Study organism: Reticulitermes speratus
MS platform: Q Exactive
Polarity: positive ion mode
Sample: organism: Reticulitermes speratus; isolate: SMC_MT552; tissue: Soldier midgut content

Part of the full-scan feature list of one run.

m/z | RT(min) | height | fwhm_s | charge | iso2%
712.6447 | 43.64 | 2.5e4 | 12 | - | -
565.3623 | 43.64 | 2.2e4 | 19 | - | -
832.7031 | 43.67 | 4.4e4 | 8 | 1 | -
829.6325 | 43.67 | 2.5e4 | 12 | - | -
771.5901 | 43.67 | 2.5e4 | 21 | - | -
738.6611 | 43.69 | 8.2e4 | 13 | 1 | -
759.5902 | 43.69 | 3.8e4 | 20 | 1 | -
229.1434 | 43.69 | 2.3e4 | 94 | - | -
808.7034 | 43.72 | 1.1e5 | 13 | 1 | -
882.7346 | 43.72 | 7.6e4 | 8 | 1 | -
998.7884 | 43.72 | 5.1e4 | 10 | 1 | -
903.6639 | 43.72 | 3.7e4 | 8 | 1 | -
1019.7166 | 43.72 | 2.9e4 | 10 | - | -
790.5902 | 43.72 | 2.4e4 | 58 | - | -
304.3024 | 43.72 | 2.2e4 | 64 | - | -
776.6765 | 43.74 | 5.3e4 | 21 | 1 | -
892.7968 | 43.81 | 3.1e4 | 20 | 1 | -
858.7182 | 43.81 | 3.0e4 | 18 | 1 | -
725.5853 | 43.83 | 1.2e5 | 12 | 1 | 9
704.6557 | 43.83 | 1.1e5 | 17 | 1 | -
868.7246 | 43.83 | 5.8e4 | 10 | 1 | -
623.5402 | 43.83 | 4.7e4 | 15 | 1 | -
889.6521 | 43.83 | 3.1e4 | 13 | - | -
788.6758 | 43.83 | 2.9e4 | 20 | - | -
855.6466 | 43.86 | 3.2e4 | 13 | 1 | -
446.0070 | 43.86 | 2.5e4 | 44 | - | -
661.4959 | 43.86 | 2.5e4 | 13 | - | -
611.5401 | 43.89 | 6.1e4 | 11 | - | -
918.8112 | 43.89 | 3.1e4 | 13 | 1 | -
403.0017 | 43.89 | 2.6e4 | 122 | - | -
344.0346 | 43.89 | 2.3e4 | 34 | - | -
895.7423 | 43.91 | 2.7e4 | 33 | - | -
680.6911 | 43.91 | 2.6e4 | 8 | - | -
835.6200 | 43.91 | 2.2e4 | 23 | - | -
814.6922 | 43.94 | 4.8e4 | 11 | 1 | -
915.6691 | 43.94 | 3.4e4 | 24 | - | -
593.5985 | 43.94 | 2.2e4 | 10 | - | -
916.7976 | 43.96 | 4.1e4 | 8 | - | -
802.6929 | 43.99 | 9.5e4 | 12 | 1 | -
860.7346 | 43.99 | 9.4e4 | 16 | 1 | -
823.6216 | 43.99 | 4.8e4 | 10 | 1 | -
626.6085 | 43.99 | 3.4e4 | 10 | - | -
724.7174 | 43.99 | 2.8e4 | 10 | - | -
884.7350 | 44.02 | 5.6e4 | 9 | 1 | -
942.8128 | 44.05 | 3.8e4 | 8 | 1 | -
785.6067 | 44.08 | 7.4e4 | 13 | 1 | -
752.6769 | 44.08 | 6.0e4 | 29 | - | -
881.6628 | 44.08 | 2.6e4 | 11 | - | -
769.6321 | 44.08 | 2.5e4 | 11 | - | -
428.3816 | 44.08 | 2.5e4 | 10 | - | -
773.6065 | 44.08 | 2.4e4 | 21 | - | -
304.2299 | 44.11 | 6.3e4 | 131 | - | -
822.7180 | 44.11 | 2.7e4 | 22 | - | -
633.5215 | 44.11 | 2.3e4 | 29 | - | -
304.2717 | 44.13 | 2.3e4 | 16 | - | -
304.2337 | 44.16 | 4.3e4 | 21 | - | -
894.7407 | 44.18 | 5.4e4 | 14 | - | -
1276.3536 | 44.21 | 3.6e4 | 9 | - | -
401.2619 | 44.21 | 3.3e4 | 9 | - | -
920.7547 | 44.21 | 3.3e4 | 29 | 1 | -
890.5876 | 44.21 | 2.5e4 | 18 | - | -
882.7402 | 44.21 | 2.4e4 | 16 | - | -
734.5883 | 44.21 | 2.2e4 | 6 | - | -
1277.3524 | 44.23 | 5.9e4 | 8 | 1 | -
1280.3514 | 44.23 | 2.3e4 | 11 | - | -
919.8153 | 44.29 | 2.5e4 | 10 | - | -
306.2636 | 44.29 | 2.2e4 | 175 | - | -
753.6795 | 44.34 | 2.7e4 | 35 | - | -
848.7347 | 44.34 | 2.3e4 | 16 | - | -
920.8264 | 44.37 | 2.3e4 | 18 | - | -
790.6927 | 44.40 | 1.3e5 | 16 | 1 | -
811.6219 | 44.40 | 5.5e4 | 19 | 1 | -
718.6710 | 44.40 | 2.6e4 | 9 | - | -
918.8125 | 44.40 | 2.6e4 | 19 | - | -
828.7082 | 44.40 | 2.2e4 | 18 | - | -
247.0937 | 44.43 | 2.4e4 | 27 | - | -
762.2185 | 44.45 | 2.2e4 | 15 | - | -
318.2276 | 44.48 | 2.3e4 | 101 | - | -
816.7084 | 44.50 | 1.0e5 | 20 | 1 | -
837.6377 | 44.50 | 6.0e4 | 16 | 1 | -
946.7709 | 44.50 | 3.2e4 | 29 | 1 | -
304.3086 | 44.52 | 2.8e4 | 47 | - | -
304.1940 | 44.52 | 2.4e4 | 38 | - | -
304.2336 | 44.56 | 3.3e4 | 7 | - | -
870.7404 | 44.59 | 2.2e4 | 14 | - | -
917.6854 | 44.67 | 8.2e4 | 12 | - | -
670.7078 | 44.67 | 2.6e4 | 9 | - | -
304.2627 | 44.70 | 4.5e4 | 23 | - | -
318.9075 | 44.70 | 3.9e4 | 33 | - | -
613.5560 | 44.73 | 2.4e4 | 12 | - | -
740.6763 | 44.78 | 5.6e4 | 12 | 1 | -
837.7385 | 44.81 | 6.0e4 | 14 | - | -
304.2298 | 44.81 | 5.8e4 | 7 | - | -
1351.3729 | 44.81 | 4.5e4 | 9 | 1 | 79
1350.3692 | 44.81 | 2.9e4 | 7 | - | -
860.7348 | 44.84 | 1.0e5 | 10 | 1 | -
799.6219 | 44.84 | 8.9e4 | 10 | 1 | 25
783.6475 | 44.84 | 3.3e4 | 7 | - | -
787.6220 | 44.87 | 1.3e5 | 13 | 1 | 24
771.6477 | 44.87 | 5.3e4 | 13 | 1 | -
